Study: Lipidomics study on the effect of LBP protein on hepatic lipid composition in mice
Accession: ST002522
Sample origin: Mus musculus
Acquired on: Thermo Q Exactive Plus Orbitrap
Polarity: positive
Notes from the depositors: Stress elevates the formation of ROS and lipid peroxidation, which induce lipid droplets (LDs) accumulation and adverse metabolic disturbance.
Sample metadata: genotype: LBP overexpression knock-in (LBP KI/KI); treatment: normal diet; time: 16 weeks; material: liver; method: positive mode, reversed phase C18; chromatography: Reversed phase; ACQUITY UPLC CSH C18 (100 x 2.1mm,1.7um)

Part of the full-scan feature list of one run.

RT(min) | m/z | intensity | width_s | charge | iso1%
14.61 | 1007.2950 | 1.6e6 | 6 | 1 | 99
14.61 | 1022.3095 | 8.0e5 | 6 | 1 | 99
14.61 | 1021.3106 | 5.7e5 | 6 | - | -
14.61 | 600.4717 | 6.5e4 | 70 | - | -
14.64 | 538.4772 | 2.4e5 | 6 | - | -
14.70 | 657.5836 | 2.7e5 | 7 | - | -
14.70 | 970.7611 | 8.0e4 | 25 | 1 | 73
14.73 | 635.6011 | 7.3e4 | 5 | - | -
14.73 | 975.7164 | 7.1e4 | 24 | 1 | 59
14.77 | 732.6115 | 6.5e4 | 10 | - | -
14.80 | 690.5848 | 2.8e5 | 8 | 1 | 50
14.80 | 695.5416 | 1.8e5 | 8 | 1 | 50
14.80 | 711.5154 | 1.3e5 | 8 | 1 | 49
14.80 | 1516.4278 | 1.3e5 | 6 | 1 | 149
14.80 | 718.6188 | 1.1e5 | 7 | - | -
14.82 | 688.6045 | 5.4e5 | 7 | 1 | 48
14.82 | 751.7694 | 4.2e5 | 6 | - | -
14.82 | 699.5995 | 3.4e5 | 8 | 1 | 45
14.82 | 737.7535 | 3.4e5 | 6 | - | -
14.82 | 721.5819 | 3.3e5 | 7 | 1 | 42
14.82 | 800.7204 | 9.7e4 | 7 | - | -
14.82 | 786.7053 | 7.1e4 | 7 | - | -
14.84 | 708.7018 | 1.7e5 | 6 | - | -
14.84 | 694.6863 | 1.6e5 | 6 | - | -
14.84 | 709.6997 | 1.5e5 | 6 | - | -
14.84 | 294.8671 | 8.5e4 | 119 | - | -
14.84 | 550.5953 | 6.8e4 | 8 | - | -
14.84 | 272.2313 | 6.6e4 | 90 | - | -
14.87 | 736.6491 | 1.2e5 | 7 | 1 | 55
14.91 | 906.7800 | 1.8e5 | 15 | 1 | 68
14.91 | 911.7346 | 1.5e5 | 15 | 1 | 58
14.93 | 854.6833 | 1.1e6 | 7 | 1 | 57
14.93 | 853.6859 | 8.8e5 | 7 | - | -
14.93 | 896.7526 | 2.8e5 | 7 | 1 | 66
14.93 | 684.6175 | 2.0e5 | 7 | 1 | 45
14.93 | 441.2998 | 1.3e5 | 173 | - | -
14.96 | 839.6700 | 1.1e6 | 7 | - | -
14.96 | 882.7366 | 4.4e5 | 5 | 1 | 60
14.96 | 868.7219 | 1.7e5 | 5 | 1 | 64
14.96 | 689.5726 | 1.1e5 | 8 | - | -
14.96 | 204.4003 | 1.1e5 | 5 | - | -
14.96 | 203.1615 | 1.1e5 | 5 | - | -
14.96 | 490.3764 | 8.0e4 | 129 | - | -
14.96 | 242.9267 | 6.9e4 | 72 | - | -
14.96 | 296.2593 | 6.6e4 | 61 | - | -
14.96 | 265.1445 | 6.5e4 | 113 | - | -
14.98 | 710.6338 | 8.1e4 | 19 | - | -
15.07 | 413.2682 | 3.1e5 | 178 | 1 | 31
15.12 | 552.4921 | 8.8e5 | 7 | 1 | 47
15.12 | 652.6637 | 2.1e5 | 6 | - | -
15.12 | 674.6456 | 2.0e5 | 6 | - | -
15.12 | 685.4394 | 1.2e5 | 110 | - | -
15.12 | 201.1647 | 1.1e5 | 10 | - | -
15.12 | 1464.9967 | 7.5e4 | 15 | - | -
15.14 | 1515.0103 | 1.7e5 | 7 | 1 | 78
15.14 | 216.9239 | 1.7e5 | 173 | - | -
15.14 | 519.4111 | 7.1e4 | 73 | - | -
15.16 | 1082.3142 | 1.2e6 | 5 | 1 | 94
15.16 | 1081.3134 | 1.1e6 | 5 | - | -
15.16 | 1096.3281 | 5.2e5 | 5 | 1 | 104
15.16 | 1095.3291 | 4.3e5 | 5 | - | -
15.18 | 301.1419 | 2.0e5 | 277 | - | -
15.18 | 261.1323 | 8.6e4 | 72 | - | -
15.21 | 972.7759 | 3.8e5 | 5 | 1 | 57
15.21 | 977.7314 | 3.1e5 | 5 | 1 | 70
15.21 | 686.6459 | 1.9e5 | 8 | - | -
15.23 | 664.6640 | 1.5e5 | 14 | - | -
15.23 | 882.7662 | 7.9e4 | 18 | - | -
15.25 | 966.7598 | 1.5e5 | 4 | 1 | 59
15.25 | 564.6105 | 1.3e5 | 14 | - | -
15.25 | 971.7159 | 1.3e5 | 6 | 1 | 68
15.30 | 522.5635 | 8.0e5 | 7 | 1 | 40
15.32 | 893.7241 | 1.7e5 | 19 | 1 | 57
15.32 | 1491.0124 | 1.5e5 | 6 | 1 | 78
15.32 | 888.7683 | 9.1e4 | 25 | - | -
15.32 | 675.5958 | 8.0e4 | 6 | - | -
15.34 | 985.7154 | 6.7e5 | 6 | 1 | 66
15.34 | 980.7598 | 4.0e5 | 7 | 1 | 69
15.34 | 1445.9512 | 3.3e5 | 8 | 1 | 91
15.34 | 1001.6890 | 2.3e5 | 6 | 1 | 68
15.34 | 972.7763 | 2.3e5 | 7 | - | -
15.34 | 977.7314 | 2.2e5 | 6 | - | -
15.34 | 963.7330 | 1.5e5 | 11 | - | -
15.34 | 659.5984 | 1.3e5 | 8 | 1 | 57
15.34 | 921.6990 | 1.2e5 | 8 | - | -
15.34 | 1490.9284 | 8.1e4 | 8 | - | -
15.37 | 1440.9962 | 5.5e5 | 8 | 1 | 90
15.37 | 510.5631 | 2.5e5 | 6 | - | -
15.37 | 573.4903 | 2.3e5 | 10 | 1 | 37
15.37 | 1423.9692 | 1.7e5 | 10 | 1 | 92
15.37 | 908.7942 | 8.7e4 | 15 | - | -
15.37 | 1021.7868 | 7.6e4 | 6 | - | -
15.39 | 690.7885 | 5.5e5 | 6 | 1 | 46
15.39 | 1008.7870 | 1.6e5 | 7 | 1 | 50
15.39 | 916.7431 | 1.5e5 | 10 | 1 | 70
15.39 | 614.4122 | 6.7e4 | 118 | - | -
15.42 | 1493.9479 | 1.1e6 | 7 | 1 | 88
15.42 | 365.1068 | 5.1e5 | 103 | 1 | 19
15.42 | 1515.9303 | 4.8e5 | 7 | 1 | 82
15.42 | 1487.9348 | 2.7e5 | 7 | 1 | 109
15.42 | 907.8548 | 2.1e5 | 11 | - | -
15.42 | 970.7875 | 2.1e5 | 7 | 1 | 62
15.42 | 838.7525 | 1.9e5 | 7 | - | -
15.42 | 436.3440 | 1.7e5 | 39 | - | -
15.42 | 1509.9188 | 1.7e5 | 8 | 1 | 121
15.42 | 1505.4426 | 1.6e5 | 4 | 2 | 115
15.42 | 1503.9083 | 1.5e5 | 7 | - | -
15.42 | 1496.0491 | 1.5e5 | 8 | - | -
15.42 | 1525.8875 | 1.4e5 | 7 | - | -
15.42 | 708.5161 | 1.3e5 | 13 | 1 | 43
15.42 | 639.4998 | 1.1e5 | 8 | - | -
15.42 | 337.2750 | 1.0e5 | 67 | - | -
15.42 | 617.5169 | 9.1e4 | 7 | - | -
15.42 | 464.3758 | 8.2e4 | 48 | - | -
15.42 | 1573.8886 | 8.1e4 | 7 | - | -
15.42 | 894.8506 | 8.1e4 | 13 | - | -
15.42 | 922.8861 | 8.0e4 | 12 | - | -
15.42 | 969.7716 | 7.6e4 | 8 | - | -
15.42 | 840.7108 | 7.1e4 | 11 | - | -
15.42 | 268.2000 | 6.8e4 | 75 | - | -
15.42 | 236.1686 | 6.7e4 | 21 | - | -
15.44 | 942.7588 | 4.4e5 | 8 | 1 | 72
15.44 | 712.6490 | 1.7e5 | 12 | 1 | 50
15.44 | 642.6066 | 8.4e4 | 24 | - | -
15.46 | 992.7752 | 4.7e5 | 5 | 1 | 75
15.46 | 997.7309 | 3.3e5 | 5 | 1 | 69
15.46 | 692.6014 | 2.2e5 | 6 | 1 | 66
15.46 | 766.6955 | 1.2e5 | 5 | - | -
15.46 | 717.6037 | 9.4e4 | 16 | 1 | 56
15.46 | 694.6179 | 8.3e4 | 6 | - | -
15.48 | 738.6645 | 3.7e5 | 7 | 1 | 47
15.48 | 743.6199 | 2.3e5 | 7 | - | -
15.48 | 948.7185 | 2.0e5 | 10 | - | -
15.48 | 666.5856 | 2.0e5 | 7 | 1 | 61
15.48 | 963.6875 | 1.0e5 | 8 | - | -
15.51 | 1493.0287 | 3.4e5 | 7 | 1 | 79
15.51 | 1497.9824 | 2.3e5 | 7 | 1 | 94
15.51 | 764.6801 | 2.1e5 | 7 | 1 | 54
15.51 | 769.6354 | 1.8e5 | 7 | - | -
15.51 | 625.5225 | 1.6e5 | 7 | - | -
15.51 | 1519.9612 | 1.2e5 | 7 | 1 | 52
15.55 | 871.6823 | 1.1e5 | 21 | 1 | 79
15.55 | 795.6513 | 7.2e4 | 10 | - | -
15.55 | 790.6955 | 6.9e4 | 10 | - | -
15.58 | 1155.3328 | 1.0e6 | 7 | 1 | 110
15.58 | 1170.3478 | 5.9e5 | 7 | 1 | 103
15.58 | 876.8054 | 4.2e5 | 5 | 1 | 60
15.58 | 890.7842 | 2.0e5 | 25 | 1 | 56
15.58 | 874.7891 | 2.0e5 | 11 | - | -
15.58 | 866.7278 | 1.5e5 | 17 | 1 | 59
15.58 | 848.7743 | 1.1e5 | 22 | - | -
15.58 | 882.7644 | 9.0e4 | 15 | - | -
15.58 | 237.1496 | 6.7e4 | 118 | - | -
15.60 | 895.7418 | 2.7e5 | 19 | 1 | 71
15.60 | 424.8988 | 6.5e4 | 17 | - | -
15.62 | 843.7084 | 4.7e5 | 5 | 1 | 69
15.62 | 838.7532 | 3.6e5 | 5 | 1 | 66
15.62 | 869.7248 | 1.8e5 | 12 | 1 | 48
15.62 | 859.6828 | 1.1e5 | 5 | - | -
15.62 | 821.6668 | 1.0e5 | 8 | - | -
15.62 | 864.7684 | 9.3e4 | 11 | - | -
15.62 | 865.7689 | 8.7e4 | 7 | - | -
15.62 | 261.1324 | 6.8e4 | 12 | - | -
15.64 | 816.7116 | 1.2e5 | 15 | 1 | 55
15.69 | 968.7750 | 4.0e5 | 8 | - | -
15.69 | 973.7304 | 3.7e5 | 7 | 1 | 68
15.69 | 989.7030 | 1.2e5 | 6 | - | -
15.72 | 847.6814 | 3.1e5 | 11 | 1 | 49
15.72 | 1447.9668 | 1.7e5 | 8 | 1 | 84
15.74 | 942.7583 | 4.5e5 | 6 | 1 | 67
15.74 | 842.7274 | 3.7e5 | 21 | 1 | 55
15.74 | 1443.0124 | 3.6e5 | 8 | 1 | 80
15.74 | 947.7150 | 3.4e5 | 7 | 1 | 54
15.74 | 913.6720 | 1.8e5 | 8 | 1 | 56
15.74 | 1425.9841 | 1.1e5 | 7 | 1 | 89
15.74 | 573.4905 | 1.1e5 | 10 | - | -
15.74 | 918.8124 | 1.0e5 | 27 | - | -
15.74 | 575.5057 | 1.0e5 | 8 | - | -
15.74 | 922.8850 | 9.7e4 | 21 | - | -
15.74 | 917.7999 | 9.0e4 | 21 | - | -
15.74 | 916.7995 | 7.6e4 | 21 | - | -
15.74 | 863.6558 | 7.1e4 | 17 | - | -
15.76 | 599.5064 | 1.7e6 | 5 | 1 | 42
15.76 | 601.5223 | 1.4e6 | 5 | 1 | 40
15.76 | 1473.9815 | 1.4e6 | 7 | 1 | 86
15.76 | 868.7432 | 1.3e6 | 20 | 1 | 63
15.76 | 892.7433 | 1.0e6 | 7 | 1 | 63
15.76 | 1452.0006 | 9.2e5 | 5 | 1 | 94
15.76 | 897.6985 | 6.6e5 | 7 | 1 | 58
15.76 | 1495.9611 | 4.7e5 | 7 | 1 | 101
15.76 | 1517.9459 | 2.5e5 | 8 | 1 | 101
15.76 | 301.5450 | 1.6e5 | 15 | - | -
15.76 | 890.6753 | 1.4e5 | 10 | - | -
15.76 | 1511.9321 | 9.9e4 | 7 | - | -
15.76 | 1489.9525 | 9.2e4 | 5 | - | -
15.76 | 952.8356 | 8.8e4 | 11 | - | -
15.76 | 938.8220 | 8.8e4 | 5 | - | -
15.76 | 290.2701 | 7.9e4 | 105 | - | -
15.76 | 584.4763 | 6.5e4 | 39 | - | -
15.78 | 923.7141 | 1.5e6 | 7 | 1 | 66
